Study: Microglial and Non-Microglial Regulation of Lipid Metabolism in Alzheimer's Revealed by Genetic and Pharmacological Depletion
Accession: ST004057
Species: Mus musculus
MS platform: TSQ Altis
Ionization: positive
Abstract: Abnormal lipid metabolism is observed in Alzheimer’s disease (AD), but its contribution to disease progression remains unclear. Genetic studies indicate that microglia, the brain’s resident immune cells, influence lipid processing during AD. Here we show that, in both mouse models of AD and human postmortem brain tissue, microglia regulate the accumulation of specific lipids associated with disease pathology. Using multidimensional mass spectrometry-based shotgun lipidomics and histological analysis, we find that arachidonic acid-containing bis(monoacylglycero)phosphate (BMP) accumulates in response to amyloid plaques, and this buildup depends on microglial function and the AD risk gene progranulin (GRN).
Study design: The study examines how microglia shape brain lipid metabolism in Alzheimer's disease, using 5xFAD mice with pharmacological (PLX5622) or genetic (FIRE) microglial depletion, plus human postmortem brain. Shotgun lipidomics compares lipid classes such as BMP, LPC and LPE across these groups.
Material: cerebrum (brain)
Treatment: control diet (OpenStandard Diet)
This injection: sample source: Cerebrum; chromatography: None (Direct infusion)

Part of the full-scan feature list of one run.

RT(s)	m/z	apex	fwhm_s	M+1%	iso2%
5	454.4	2.0e4	8	-	-
6	437.9	4.5e4	5	-	-
6	292.0	4.5e4	4	-	-
8	501.3	4.2e5	4	-	-
8	505.2	2.3e5	5	-	-
8	491.2	1.8e5	4	38	-
8	494.3	1.6e5	5	40	-
8	497.2	1.5e5	5	-	-
8	498.3	1.4e5	10	-	-
8	492.5	7.3e4	10	-	-
8	444.1	2.4e4	5	-	-
9	182.1	1.5e6	10	-	-
9	169.0	7.6e5	4	9	-
9	177.0	4.8e5	4	-	-
9	179.0	4.0e5	4	-	-
9	237.1	3.7e5	4	-	-
9	485.2	3.0e5	4	42	-
9	165.0	2.7e5	4	-	-
9	488.2	1.7e5	4	-	-
9	410.4	1.4e5	5	-	-
9	484.3	1.4e5	4	-	-
9	178.0	1.2e5	5	-	-
9	412.2	9.5e4	4	-	-
9	236.1	9.4e4	4	-	-
9	549.6	4.5e4	7	-	-
9	469.5	4.5e4	5	-	-
11	571.4	2.1e5	9	-	-
11	572.3	1.9e5	8	-	-
11	576.3	1.2e5	10	-	-
12	517.3	3.9e5	6	-	-
12	519.2	2.8e5	7	-	-
12	512.3	2.5e5	6	-	-
12	516.3	2.2e5	6	-	-
12	504.3	1.7e5	14	-	-
12	506.2	1.3e5	8	-	-
12	511.3	1.3e5	7	-	-
12	514.3	1.1e5	8	-	-
12	500.3	9.4e4	5	-	-
12	419.9	3.2e4	5	-	-
13	518.2	3.1e5	6	-	-
